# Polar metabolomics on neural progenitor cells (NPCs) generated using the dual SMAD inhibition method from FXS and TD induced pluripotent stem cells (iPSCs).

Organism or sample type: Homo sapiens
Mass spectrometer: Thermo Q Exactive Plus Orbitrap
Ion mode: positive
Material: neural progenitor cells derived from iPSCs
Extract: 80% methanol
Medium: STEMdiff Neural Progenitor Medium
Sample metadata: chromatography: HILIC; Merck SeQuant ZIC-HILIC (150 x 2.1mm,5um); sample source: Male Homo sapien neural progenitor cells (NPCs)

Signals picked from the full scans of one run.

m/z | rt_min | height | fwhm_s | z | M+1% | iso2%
185.070 | 8.72 | 3.9e6 | 14 | 1 | 5 | -
125.000 | 8.72 | 3.7e6 | 14 | - | - | -
86.097 | 8.72 | 3.2e6 | 13 | - | - | -
104.107 | 8.72 | 1.7e6 | 13 | - | - | -
158.045 | 8.72 | 1.6e6 | 8 | - | - | -
182.867 | 8.72 | 9.9e5 | 14 | - | - | -
185.292 | 8.72 | 9.8e5 | 14 | - | - | -
582.210 | 8.72 | 9.6e5 | 14 | - | - | -
88.040 | 8.72 | 8.8e5 | 23 | - | - | -
176.055 | 8.74 | 4.2e6 | 10 | - | - | -
134.045 | 8.74 | 3.7e6 | 8 | - | - | -
550.205 | 8.74 | 3.1e6 | 11 | 1 | 18 | -
98.984 | 8.74 | 1.3e6 | 13 | - | - | -
378.124 | 8.74 | 9.6e5 | 14 | 2 | 27 | -
184.080 | 8.77 | 4.9e6 | 11 | - | - | -
184.084 | 8.77 | 2.5e6 | 17 | - | - | -
184.100 | 8.77 | 1.4e6 | 13 | - | - | -
184.087 | 8.77 | 1.3e6 | 13 | - | - | -
184.057 | 8.77 | 1.3e6 | 13 | - | - | -
182.863 | 8.77 | 9.3e5 | 8 | - | - | -
185.295 | 8.77 | 9.1e5 | 14 | - | - | -
572.187 | 8.77 | 8.2e5 | 11 | - | - | -
427.106 | 8.79 | 5.3e6 | 17 | 1 | 16 | 6
74.097 | 8.79 | 4.2e6 | 8 | - | - | -
389.121 | 8.79 | 3.1e6 | 16 | - | - | -
184.049 | 8.79 | 1.5e6 | 7 | - | - | -
184.091 | 8.79 | 1.1e6 | 10 | - | - | -
162.076 | 8.79 | 8.5e5 | 10 | - | - | -
395.161 | 8.79 | 8.1e5 | 23 | - | - | -
286.591 | 8.82 | 6.2e5 | 15 | - | - | -
134.045 | 8.84 | 4.2e6 | 8 | 1 | 6 | -
113.108 | 8.86 | 2.1e6 | 69 | - | - | -
146.165 | 8.91 | 9.0e5 | 6 | - | - | -
74.097 | 8.93 | 4.8e6 | 9 | - | - | -
123.040 | 8.96 | 1.2e6 | 89 | - | - | -
428.036 | 8.98 | 2.3e6 | 13 | 1 | 9 | -
115.123 | 9.00 | 9.5e5 | 82 | - | - | -
489.114 | 9.03 | 4.1e6 | 11 | 1 | 17 | 4
113.108 | 9.03 | 2.1e6 | 10 | - | - | -
234.025 | 9.03 | 8.0e5 | 14 | - | - | -
395.109 | 9.05 | 1.8e6 | 11 | 1 | 12 | -
216.014 | 9.05 | 7.1e5 | 13 | - | - | -
212.043 | 9.07 | 2.8e7 | 10 | 1 | 4 | 1
423.079 | 9.07 | 2.7e6 | 9 | 1 | 10 | -
146.027 | 9.07 | 1.5e6 | 11 | 1 | 4 | 5
192.032 | 9.10 | 4.4e6 | 16 | 1 | 7 | 4
138.055 | 9.10 | 1.4e6 | 13 | 1 | 9 | -
245.113 | 9.10 | 1.1e6 | 11 | 1 | 13 | -
104.107 | 9.10 | 1.0e6 | 4 | - | - | -
290.020 | 9.10 | 7.3e5 | 11 | - | - | -
172.072 | 9.10 | 7.0e5 | 13 | - | - | -
114.066 | 9.10 | 6.8e5 | 27 | - | - | -
608.089 | 9.12 | 3.3e6 | 13 | 1 | 20 | 6
204.087 | 9.12 | 3.2e6 | 11 | 1 | 9 | -
115.123 | 9.15 | 1.0e6 | 10 | - | - | -
630.071 | 9.17 | 7.5e5 | 13 | 1 | 20 | -
104.107 | 9.19 | 7.4e6 | 6 | - | - | -
88.076 | 9.19 | 3.0e6 | 23 | - | - | -
86.097 | 9.22 | 1.2e6 | 10 | - | - | -
156.077 | 9.26 | 6.7e6 | 14 | 1 | 7 | -
105.111 | 9.26 | 1.0e6 | 10 | - | - | -
100.112 | 9.26 | 8.1e5 | 26 | 1 | 9 | -
164.008 | 9.29 | 1.8e6 | 16 | - | - | -
110.072 | 9.29 | 1.5e6 | 24 | 1 | 5 | -
231.097 | 9.29 | 1.3e6 | 14 | 1 | 9 | -
146.165 | 9.29 | 7.3e5 | 11 | - | - | -
305.027 | 9.31 | 1.4e6 | 11 | - | - | -
277.139 | 9.31 | 1.0e6 | 10 | 1 | 12 | -
343.012 | 9.31 | 6.3e5 | 9 | - | - | -
424.064 | 9.34 | 2.1e6 | 10 | 1 | 9 | 3
104.107 | 9.36 | 2.2e7 | 16 | 1 | 6 | -
283.045 | 9.36 | 1.1e7 | 10 | 1 | 5 | 2
565.084 | 9.36 | 6.7e5 | 9 | - | - | -
142.026 | 9.38 | 3.2e7 | 13 | 1 | 2 | 1
545.987 | 9.43 | 6.6e5 | 7 | 1 | 14 | -
502.945 | 9.45 | 1.2e6 | 9 | 1 | 9 | -
204.087 | 9.45 | 6.5e5 | 14 | 1 | 10 | -
459.902 | 9.50 | 1.9e6 | 13 | 1 | 8 | -
98.985 | 9.53 | 1.3e6 | 10 | - | - | -
336.894 | 9.53 | 1.2e6 | 18 | 1 | 5 | -
416.860 | 9.55 | 2.3e6 | 13 | 1 | 5 | -
335.073 | 9.57 | 1.0e6 | 10 | 1 | 10 | -
268.102 | 9.57 | 7.2e5 | 18 | - | - | -
74.097 | 9.60 | 4.7e6 | 26 | - | - | -
139.123 | 9.60 | 8.1e5 | 86 | - | - | -
438.842 | 9.60 | 7.8e5 | 14 | - | - | -
223.075 | 9.67 | 1.3e7 | 13 | 1 | 7 | 5
447.067 | 9.74 | 1.8e6 | 10 | 1 | 11 | -
324.059 | 9.74 | 1.5e6 | 10 | 1 | 8 | -
131.118 | 9.76 | 6.9e6 | 21 | 1 | 7 | -
310.113 | 9.76 | 3.8e6 | 11 | 1 | 12 | 2
114.092 | 9.76 | 2.8e6 | 23 | 1 | 7 | -
104.107 | 9.83 | 2.9e7 | 9 | 1 | 0 | -
105.111 | 9.83 | 1.6e6 | 17 | 1 | 5 | -
74.097 | 9.86 | 5.1e6 | 21 | - | - | -
90.092 | 9.88 | 7.2e5 | 77 | - | - | -
508.003 | 9.93 | 5.4e6 | 14 | 1 | 12 | 3
136.062 | 9.93 | 8.0e5 | 47 | 1 | 7 | -
405.009 | 9.95 | 2.2e6 | 13 | 1 | 10 | 2
422.036 | 9.95 | 1.2e6 | 13 | 1 | 9 | -
529.969 | 9.95 | 8.1e5 | 11 | 1 | 25 | 19
584.089 | 9.95 | 6.9e5 | 11 | 1 | 20 | -
337.171 | 9.98 | 1.7e6 | 11 | 1 | 13 | -
291.130 | 10.02 | 5.7e6 | 10 | 1 | 10 | 1
265.111 | 10.02 | 4.1e6 | 31 | 1 | 12 | 5
122.071 | 10.05 | 1.2e6 | 37 | 1 | 8 | -
74.097 | 10.19 | 4.7e6 | 14 | - | - | -
100.112 | 10.22 | 1.0e6 | 46 | - | - | -
305.098 | 10.29 | 5.9e7 | 11 | 1 | 12 | 2
350.155 | 10.29 | 3.9e7 | 11 | 1 | 14 | 2
148.060 | 10.29 | 1.9e7 | 10 | 1 | 5 | 1
327.079 | 10.29 | 1.2e7 | 11 | 1 | 12 | 2
631.170 | 10.29 | 6.0e6 | 9 | 1 | 24 | 6
130.050 | 10.29 | 3.6e6 | 13 | - | - | -
84.045 | 10.29 | 2.5e6 | 13 | 1 | 4 | -
287.087 | 10.29 | 1.9e6 | 10 | 1 | 13 | -
343.053 | 10.29 | 1.8e6 | 11 | 1 | 12 | 7
102.055 | 10.29 | 7.3e5 | 11 | 1 | 5 | -
158.045 | 10.29 | 6.7e5 | 11 | - | - | -
104.107 | 10.31 | 1.5e6 | 17 | - | - | -
100.112 | 10.31 | 9.9e5 | 27 | - | - | -
242.642 | 10.48 | 1.2e6 | 16 | 2 | 29 | -
395.086 | 10.48 | 6.3e5 | 10 | 1 | 13 | -
74.097 | 10.53 | 4.6e6 | 12 | - | - | -
142.948 | 10.57 | 7.6e5 | 20 | - | - | -
88.076 | 10.62 | 3.0e6 | 80 | - | - | -
238.038 | 10.62 | 9.9e5 | 10 | 1 | 8 | -
203.150 | 10.67 | 1.6e6 | 17 | 1 | 9 | -
86.097 | 10.69 | 1.1e6 | 13 | 1 | 5 | -
277.103 | 10.74 | 6.8e5 | 10 | 1 | 11 | -
307.083 | 10.77 | 4.7e6 | 10 | 2 | 26 | -
635.141 | 10.77 | 2.6e6 | 13 | 1 | 24 | 10
156.077 | 10.77 | 2.6e6 | 16 | - | - | -
613.159 | 10.79 | 2.6e7 | 11 | 1 | 24 | 9
669.078 | 10.79 | 6.3e5 | 11 | 1 | 34 | 46
263.087 | 10.86 | 8.8e5 | 13 | 1 | 10 | -
249.072 | 10.88 | 1.9e6 | 10 | 1 | 10 | -
484.976 | 10.96 | 8.2e5 | 13 | 1 | 11 | -
100.112 | 11.00 | 1.1e6 | 97 | - | - | -
215.016 | 11.03 | 6.5e5 | 13 | 1 | 7 | -
322.992 | 11.12 | 1.9e6 | 16 | 1 | 7 | 2
362.985 | 11.15 | 9.7e5 | 17 | 1 | 7 | -
341.003 | 11.15 | 7.2e5 | 16 | 1 | 7 | -
88.076 | 11.17 | 3.0e6 | 33 | - | - | -
88.076 | 11.39 | 3.1e6 | 23 | - | - | -
189.160 | 11.39 | 2.3e6 | 16 | 1 | 9 | -
306.093 | 11.39 | 1.7e6 | 10 | 1 | 11 | -
351.151 | 11.39 | 7.6e5 | 10 | 1 | 14 | -
328.075 | 11.39 | 6.6e5 | 10 | 1 | 12 | -
133.097 | 11.56 | 2.5e6 | 20 | 1 | 6 | -
116.071 | 11.58 | 3.2e6 | 26 | 1 | 6 | -
424.102 | 11.58 | 9.8e5 | 12 | 1 | 18 | -
115.087 | 11.58 | 7.1e5 | 23 | - | - | -
74.097 | 11.65 | 5.5e6 | 6 | - | - | -
131.086 | 11.75 | 1.5e6 | 421 | - | - | -
74.097 | 11.77 | 5.2e6 | 4 | - | - | -
142.948 | 12.06 | 7.1e5 | 91 | - | - | -
74.097 | 12.16 | 6.1e6 | 40 | - | - | -
88.076 | 12.16 | 3.4e6 | 16 | - | - | -
72.081 | 12.16 | 1.7e6 | 129 | - | - | -
88.076 | 12.28 | 3.1e6 | 7 | - | - | -
74.097 | 12.33 | 5.9e6 | 6 | - | - | -
137.071 | 12.35 | 2.8e7 | 24 | 1 | 8 | -
251.160 | 12.37 | 3.4e6 | 24 | - | - | -
74.097 | 12.47 | 6.2e6 | 14 | - | - | -
72.081 | 12.49 | 1.8e6 | 11 | - | - | -
87.092 | 12.52 | 6.7e5 | 140 | - | - | -
138.074 | 12.59 | 9.7e5 | 11 | - | - | -
147.113 | 12.61 | 2.1e7 | 20 | 1 | 7 | -
322.077 | 12.61 | 2.0e7 | 11 | 1 | 12 | 2
130.086 | 12.61 | 1.1e7 | 20 | 1 | 7 | -
367.134 | 12.61 | 9.8e6 | 10 | 1 | 13 | 2
344.058 | 12.61 | 9.7e6 | 11 | 1 | 12 | 3
84.081 | 12.61 | 3.9e6 | 20 | 1 | 6 | -
304.066 | 12.61 | 1.9e6 | 11 | 1 | 14 | -
665.129 | 12.61 | 1.5e6 | 10 | 1 | 24 | 9
246.181 | 12.61 | 1.4e6 | 19 | 1 | 12 | -
360.032 | 12.61 | 1.4e6 | 11 | 1 | 11 | 6
468.182 | 12.61 | 1.0e6 | 10 | 1 | 17 | -
191.103 | 12.61 | 7.0e5 | 17 | 1 | 10 | -
72.081 | 12.80 | 1.7e6 | 36 | - | - | -
175.112 | 13.07 | 6.8e5 | 29 | - | - | -
130.098 | 13.07 | 6.6e5 | 13 | - | - | -
74.097 | 13.09 | 6.8e6 | 19 | - | - | -
88.076 | 13.09 | 3.3e6 | 49 | - | - | -
130.159 | 13.09 | 3.0e6 | 258 | - | - | -
197.101 | 13.09 | 1.9e6 | 24 | - | - | -
175.119 | 13.11 | 1.1e8 | 30 | 1 | 7 | -
219.109 | 13.14 | 1.2e6 | 23 | 1 | 10 | -
158.092 | 13.14 | 8.1e5 | 30 | 1 | 7 | -
176.116 | 13.16 | 1.5e6 | 31 | 1 | 8 | -
72.081 | 13.21 | 1.6e6 | 11 | - | - | -
74.097 | 13.30 | 6.7e6 | 11 | - | - | -
72.081 | 13.30 | 1.8e6 | 7 | - | - | -
74.061 | 13.38 | 6.6e5 | 17 | - | - | -
130.159 | 13.40 | 3.1e6 | 11 | - | - | -
131.118 | 13.40 | 1.1e6 | 11 | - | - | -
88.076 | 13.42 | 3.4e6 | 42 | - | - | -
74.097 | 13.45 | 6.9e6 | 6 | - | - | -
131.118 | 13.47 | 1.1e6 | 6 | - | - | -
